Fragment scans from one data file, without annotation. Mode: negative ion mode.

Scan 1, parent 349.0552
strong (>30%): 113.0254 123.0478 135.0121 137.0273 141.0228 150.0362 163.0079 167.0385 177.0217 179.0399 206.0263
medium (5-30%): 109.0329 125.0293 133.0335

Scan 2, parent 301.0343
strong (>30%): 133.0297
medium (5-30%): 109.0282 132.0236 135.0485 136.9900 137.0247
weak (<5%): 104.0237 105.0323 111.0111 115.0199 138.9992 145.0333

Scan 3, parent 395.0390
strong (>30%): 168.0233 181.0303 193.0221 197.0337 205.0347 207.0443 219.0421 235.0429 236.0335 305.0744
medium (5-30%): 151.0557 209.0247 222.0345 252.0444

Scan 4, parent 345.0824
strong (>30%): 182.0254
medium (5-30%): 110.0016 137.0260 139.0054 153.0216 165.0217 165.9938 181.0175
weak (<5%): 121.0306 136.9898

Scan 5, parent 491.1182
strong (>30%): 182.0243
medium (5-30%): 137.0275 139.0081 141.0197 165.0200 183.0343
weak (<5%): 111.0074 119.0512 121.0293 145.0385 153.0210 166.0022 181.0177

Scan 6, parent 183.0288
strong (>30%): 111.0107 136.9981

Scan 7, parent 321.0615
strong (>30%): 107.0146 111.0097 121.0330 136.9879 137.0252 153.0217 165.0222
medium (5-30%): 119.0486 123.0110 124.0188 135.0154 141.0225 152.0166 163.0467

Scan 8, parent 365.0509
strong (>30%): 137.0283 153.0213 165.0240
medium (5-30%): 107.0154 109.0322 111.0101 135.0096 136.9922 141.0197 179.0010 181.0223 193.0191 209.0127 221.0181

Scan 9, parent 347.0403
strong (>30%): 109.0316 121.0336 133.0314 135.0107 136.9920 137.0277 141.0219 149.0305 153.0250 163.0446 165.0264 177.0233 179.0376 191.0396

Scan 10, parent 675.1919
strong (>30%): 173.0274 333.0857 349.0802 350.0869 513.1510
medium (5-30%): 159.0482 177.0577 199.0460 315.0688 331.0723 332.0741 337.1020 512.1586
weak (<5%): 287.0652

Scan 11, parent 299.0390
strong (>30%): 107.0136 137.0254 153.0264 179.0020 209.0069
medium (5-30%): 109.0315 111.0132 121.0312 124.0187 135.0103 136.9870 141.0248 165.0284 181.0171

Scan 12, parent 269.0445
strong (>30%): 117.0357
medium (5-30%): 110.9232 111.0108 111.0850
weak (<5%): 107.0110 110.8406 112.8504 116.0256 121.0302 159.0451

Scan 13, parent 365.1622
strong (>30%): 133.0350 145.0307
medium (5-30%): 107.0139 149.0229 169.0279 173.0319 175.0384 193.0751 195.0365 195.0585 199.0398 208.0700 280.8696 285.0450

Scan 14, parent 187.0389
strong (>30%): 159.0485 187.0418
medium (5-30%): 158.0378
weak (<5%): 101.0366 101.0758 104.0578 159.1161

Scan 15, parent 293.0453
strong (>30%): 193.0351
medium (5-30%): 138.0486 166.0446
weak (<5%): 137.0422 193.2181 194.0386

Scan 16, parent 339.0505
strong (>30%): 145.0329
medium (5-30%): 101.0419 139.0432 173.0267
weak (<5%): 121.0329 123.0085 129.0358 137.0227 165.0247 183.0491 194.0389 199.0457 339.0540

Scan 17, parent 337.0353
strong (>30%): 145.0329 173.0295 193.0360
medium (5-30%): 101.0419 138.0508 166.0437 169.0324 194.0392
weak (<5%): 121.0302 129.0367 141.0388 165.0199 199.0475 222.0384

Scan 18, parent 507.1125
strong (>30%): 182.0246 183.0324
medium (5-30%): 121.0293 135.0485 137.0217 141.0202 161.0261 165.0198
weak (<5%): 111.0080 133.0313 139.0054 153.0210 179.0381 181.0170

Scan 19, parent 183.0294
strong (>30%): 121.0351 127.9269 139.0287 165.0220

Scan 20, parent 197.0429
strong (>30%): 124.0173
medium (5-30%): 169.0116

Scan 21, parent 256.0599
strong (>30%): 185.0618
medium (5-30%): 101.0403 145.0309 158.0406 167.0515 184.0550 195.0506
weak (<5%): 129.0342 169.0283 213.0620

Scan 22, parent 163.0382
strong (>30%): 119.0523

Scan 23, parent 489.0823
strong (>30%): 145.0309 173.0276
medium (5-30%): 169.0305 182.0243 183.0336 197.0302 269.0771 297.0611
weak (<5%): 137.0274 141.0185 159.0470 165.0199 195.0446 355.0766

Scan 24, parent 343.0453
strong (>30%): 115.0572 125.0284 149.0275 151.0074 167.0391
medium (5-30%): 101.0400 103.0577 129.0383 137.0272 141.0252 143.0546 157.0343 158.0439 159.0494

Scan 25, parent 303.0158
strong (>30%): 115.0214 132.0247 145.0157
medium (5-30%): 103.0559 105.0299 116.0270 131.0217 135.0094 148.0194 159.0158 159.0458 216.0055

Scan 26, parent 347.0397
strong (>30%): 107.0153 117.0349 131.0082 145.0313 160.0180 161.0298 163.0397 173.0304 175.0146 189.0190 191.0461 215.0062 219.0324 231.0326

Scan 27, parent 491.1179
strong (>30%): 217.0548 245.0491 285.0467
medium (5-30%): 123.0108 141.0210 147.0461 151.0061 188.0515 215.0392 244.0412
weak (<5%): 119.0510 185.0625 193.0179 213.0583

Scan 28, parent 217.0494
strong (>30%): 159.0475 171.0497
medium (5-30%): 101.0411 145.0301 158.0409
weak (<5%): 103.0567 115.0575 143.0525 187.0420 187.0528 199.0456

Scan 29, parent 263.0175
strong (>30%): 136.0166 138.0687 149.0273 165.0204

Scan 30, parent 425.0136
strong (>30%): 144.0235 172.0191 200.0153 216.0107 228.0111 244.0064 299.9992
medium (5-30%): 116.0266 132.0222 160.0191 270.9958 272.0021 282.9966 284.0000

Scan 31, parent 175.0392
strong (>30%): 101.0397 145.0297
medium (5-30%): 129.0428 173.0316

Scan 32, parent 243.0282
strong (>30%): 116.0272 145.0320
medium (5-30%): 101.0408 173.0332

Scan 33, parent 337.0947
strong (>30%): 174.0353
medium (5-30%): 145.0316 173.0278
weak (<5%): 101.0400 129.0358

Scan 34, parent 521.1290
strong (>30%): 182.0260 183.0339
medium (5-30%): 137.0270 139.0125 141.0220 153.0187 165.0310 181.0190
weak (<5%): 110.0026 111.0140 121.0304 134.0387 165.9964 193.0533

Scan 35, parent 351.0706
strong (>30%): 145.0318 160.0188 189.0220
medium (5-30%): 105.0347 188.0143
weak (<5%): 101.0266 113.0254 117.0331 163.0489 189.9972

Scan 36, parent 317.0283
strong (>30%): 116.0254 156.0250 159.0110 159.0480 184.0197 187.0079
medium (5-30%): 103.0201 115.0199 117.0304 129.0353 131.0155 158.0393 183.0463 201.0597

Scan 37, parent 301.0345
strong (>30%): 133.0310
medium (5-30%): 109.0287 132.0224 136.9882 137.0268 139.0058 145.0288
weak (<5%): 104.0294 105.0339 111.0077 115.0188 135.0467

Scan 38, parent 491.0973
strong (>30%): 145.0320 173.0265
medium (5-30%): 169.0307 197.0294 269.0673 285.0602 297.0613
weak (<5%): 141.0342 153.0214 209.0154 311.0776 325.0618 329.0548 355.0708

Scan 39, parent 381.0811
strong (>30%): 116.0164 144.0225 174.0347 200.0134
medium (5-30%): 172.0141 173.0267 218.0267
weak (<5%): 129.0378 157.0352

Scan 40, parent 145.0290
strong (>30%): 101.0432
medium (5-30%): 101.0740
weak (<5%): 117.0357

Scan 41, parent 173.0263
strong (>30%): 173.0277
medium (5-30%): 145.0313
weak (<5%): 101.0449

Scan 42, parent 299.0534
strong (>30%): 107.0138 133.0311 183.0469 199.0434 211.0436 227.0419 284.0376
medium (5-30%): 132.0231 145.0305 151.0052 159.0467 203.0397 255.0319 256.0440

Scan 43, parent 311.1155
strong (>30%): 145.0337 185.0624 185.1573 193.0323 251.1445

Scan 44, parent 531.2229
strong (>30%): 145.0316
medium (5-30%): 117.0371 119.0518 163.0433
weak (<5%): 153.0975 161.0631 205.0542 205.1247

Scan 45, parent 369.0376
strong (>30%): 145.0327 173.0293
weak (<5%): 101.0417

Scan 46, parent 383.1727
strong (>30%): 129.0379 141.0385 145.0321 169.0299 171.0430 173.0258 195.0525 211.0514 213.0219 321.1752 323.1635
medium (5-30%): 101.0450 197.0165 209.0300

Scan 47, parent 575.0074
strong (>30%): 173.0294
medium (5-30%): 145.0333

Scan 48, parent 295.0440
strong (>30%): 107.0106 124.0193 136.9903 153.0243 181.0168
medium (5-30%): 111.0057 121.0318 135.0153 137.0275 139.0098 145.0312 150.0335 152.0158 179.0011

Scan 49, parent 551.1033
strong (>30%): 182.0241
medium (5-30%): 181.0170 193.0173 206.0304 345.0976
weak (<5%): 137.0285 138.0327 139.0081 141.0237 153.0218 165.0166

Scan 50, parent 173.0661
strong (>30%): 173.0663

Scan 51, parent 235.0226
strong (>30%): 158.9290 163.0045

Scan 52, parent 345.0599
strong (>30%): 109.0311 165.0343 191.0015
medium (5-30%): 108.0253 117.0348 119.0106 137.0255 161.0267 163.0077 163.0274 163.0435 179.0369 189.0247 235.0282

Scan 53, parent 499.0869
strong (>30%): 264.0491 265.0236 308.0392 336.0357
medium (5-30%): 145.0291 173.0282 195.0479 209.0311 221.0299 224.0536 236.0526 252.0501 280.0421 292.0435

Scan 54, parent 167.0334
strong (>30%): 167.0361
medium (5-30%): 123.0476 125.0249
weak (<5%): 125.0640

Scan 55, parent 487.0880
strong (>30%): 307.0325 324.0356
medium (5-30%): 224.0514 278.0280 296.0389
weak (<5%): 195.0486 240.0460 251.0398 252.0471 268.0430 279.0489 295.0322

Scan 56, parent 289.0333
strong (>30%): 103.0208 131.0153 187.0059
medium (5-30%): 115.0192 116.0283 117.0345 128.0229 130.0472 156.0197 158.0374 159.0024 159.0490 174.0361 203.0380

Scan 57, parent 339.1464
strong (>30%): 101.0398 141.0369 169.0324 195.0463
medium (5-30%): 113.0408 129.0331 137.0184 137.0337 145.0289 167.0538 171.0512 183.0409 195.0582 259.1918

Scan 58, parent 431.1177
strong (>30%): 167.0378 195.0334
medium (5-30%): 149.0271 151.0062 153.0206 181.0177 206.0250 238.0526 250.0526 268.0633
weak (<5%): 125.0263 137.0253 165.0229 220.0424

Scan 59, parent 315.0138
strong (>30%): 116.0332 132.0236 144.0238 160.0202 172.0244 216.0105 242.9945
medium (5-30%): 104.0279 171.0129 187.0102 188.0062 199.0145 270.9911 299.9923

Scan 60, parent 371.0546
strong (>30%): 145.0318 169.0314 173.0276 271.0796
medium (5-30%): 101.0395 113.0411 129.0296 141.0366 143.0554 167.0535 195.0478 269.0661 297.0631 325.0546

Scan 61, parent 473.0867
strong (>30%): 145.0318 173.0265
medium (5-30%): 119.0495 155.0501 159.0475 169.0298 171.0478 183.0449 187.0454 195.0434 197.0283 199.0412 211.0461 223.0448

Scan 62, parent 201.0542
strong (>30%): 173.0565 173.0645 186.0327
medium (5-30%): 145.0383 158.0405

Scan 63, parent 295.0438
strong (>30%): 107.0167 111.0083 135.0111 137.0288 152.9911 153.0220 181.0206 183.0412
medium (5-30%): 124.0206 125.0295 136.9883 152.0077 167.0399 178.9999

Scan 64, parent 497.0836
strong (>30%): 186.0349
medium (5-30%): 173.0275 223.0444 245.0654 261.0581 273.0629
weak (<5%): 141.0216 153.0213 159.0477 195.0468 246.0677 251.0393 263.0337 289.0453

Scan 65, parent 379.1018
strong (>30%): 174.0354
medium (5-30%): 129.0364 145.0347 173.0309
weak (<5%): 101.0423 157.0313 175.0446

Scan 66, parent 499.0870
strong (>30%): 137.0271 145.0321 153.0214 165.0193 173.0281 223.0406 277.0532 351.0677
medium (5-30%): 171.0442 195.0161 211.0395 233.0658 263.0410 264.0484

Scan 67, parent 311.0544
strong (>30%): 117.0366 159.0463
medium (5-30%): 117.1512 135.0467 149.0170 161.0269 171.0556

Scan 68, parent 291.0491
strong (>30%): 101.0370 145.0294 174.0351
medium (5-30%): 129.0381 157.0330 173.0253 174.0216 175.0410

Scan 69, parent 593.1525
strong (>30%): 285.0468
medium (5-30%): 284.0388

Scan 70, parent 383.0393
strong (>30%): 195.0395 209.0274
medium (5-30%): 125.0391 156.0209 167.0456 169.0242 171.0455 181.0289 182.0369 184.0187 223.0476 224.0471 237.0282 252.0457

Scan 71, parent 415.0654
strong (>30%): 157.0312 181.0329 184.0196 195.0482 209.0280 223.0444 252.0482
medium (5-30%): 129.0358 153.0258 156.0242 169.0318 212.0156 224.0453 237.0242

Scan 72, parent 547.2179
strong (>30%): 133.0322 161.0284
medium (5-30%): 179.0361
weak (<5%): 145.0420 205.1264 221.0452

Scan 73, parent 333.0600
strong (>30%): 137.0286 163.0159 179.0413
medium (5-30%): 109.0317 121.0319 123.0041 133.0361 135.0098 137.0063 151.0455 161.0322 177.0225 207.0128
weak (<5%): 206.9629

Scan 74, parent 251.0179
strong (>30%): 108.0210 133.0588

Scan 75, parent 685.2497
strong (>30%): 145.0331
medium (5-30%): 119.0328 150.0334 163.0469 165.0485 195.0745
weak (<5%): 117.0389 118.0460 459.1810 489.1733 637.2365

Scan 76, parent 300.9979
strong (>30%): 117.0355 132.0222 133.0278 145.0307 172.0175 200.0169
medium (5-30%): 116.0247 144.0193 156.0274 160.0200 161.0269 171.0092 199.0051 216.0120

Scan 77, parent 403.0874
strong (>30%): 196.0413
medium (5-30%): 124.0174 125.0254 151.0419 153.0212 167.0374 179.0384 180.0104 195.0336
weak (<5%): 109.0306 137.0260 151.0059

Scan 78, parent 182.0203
strong (>30%): 182.0234
medium (5-30%): 153.0167

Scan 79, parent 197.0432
strong (>30%): 111.0114 136.9883 153.0226

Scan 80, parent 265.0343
strong (>30%): 107.0150 136.9894 153.0238
medium (5-30%): 107.0454 109.0321 111.0103 124.0091 124.0199 137.0289 139.0012 139.0133 153.0801 179.0001 181.0186

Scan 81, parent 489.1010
strong (>30%): 182.0260 284.0394
medium (5-30%): 137.0312 141.0237 153.0099 165.0226 256.0385
weak (<5%): 121.0268 140.0142 151.0079 181.0156 183.1742 199.0431 285.2295

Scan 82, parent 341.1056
strong (>30%): 101.0248 112.9855 113.0276 118.9457 161.0474
medium (5-30%): 117.0244 118.9789 125.0277 135.0668 334.0334

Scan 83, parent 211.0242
strong (>30%): 101.0423 165.9948

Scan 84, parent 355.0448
strong (>30%): 145.0333
medium (5-30%): 101.0420 113.0319 129.0392 141.0249 157.0261 159.0453 169.0368 171.0501 173.0275 195.0506 199.0475 213.0281
weak (<5%): 229.8536

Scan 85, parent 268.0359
strong (>30%): 107.0160 117.0279 117.0402 137.0234 167.0551 171.0534 183.0491 211.0416
medium (5-30%): 115.0473 155.0537 179.0049 183.0667 195.0415 210.0285

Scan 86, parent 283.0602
strong (>30%): 107.0142 117.0352 151.0064 183.0482 211.0432 239.0398 268.0424
medium (5-30%): 133.0292 155.0511 167.0524 171.0481 195.0486 210.0357 267.0344

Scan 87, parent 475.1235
strong (>30%): 123.0478 167.0387
medium (5-30%): 117.0384 125.0253 145.0333
weak (<5%): 119.0510 151.0061 163.0396

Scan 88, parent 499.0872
strong (>30%): 308.0399 336.0353
medium (5-30%): 173.0274 193.0315 197.0232 208.0522 221.0287 223.0430 224.0517 236.0514 251.0411 252.0474 264.0464 265.0237

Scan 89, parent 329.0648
strong (>30%): 119.0505 137.0286 138.0333 165.0258 171.0486 259.0713
medium (5-30%): 107.0161 117.0380 123.0107 143.0536 145.0390 229.0494 241.0521 243.0387

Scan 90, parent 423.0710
strong (>30%): 145.0330 173.0292
medium (5-30%): 141.0230 153.0216 193.0744 195.0502 209.0662 221.0626 225.0598 237.0603 249.0600 253.0582 261.0619 289.0588

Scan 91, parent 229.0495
strong (>30%): 159.0492
medium (5-30%): 158.0381 159.1041
weak (<5%): 101.0403 103.0558
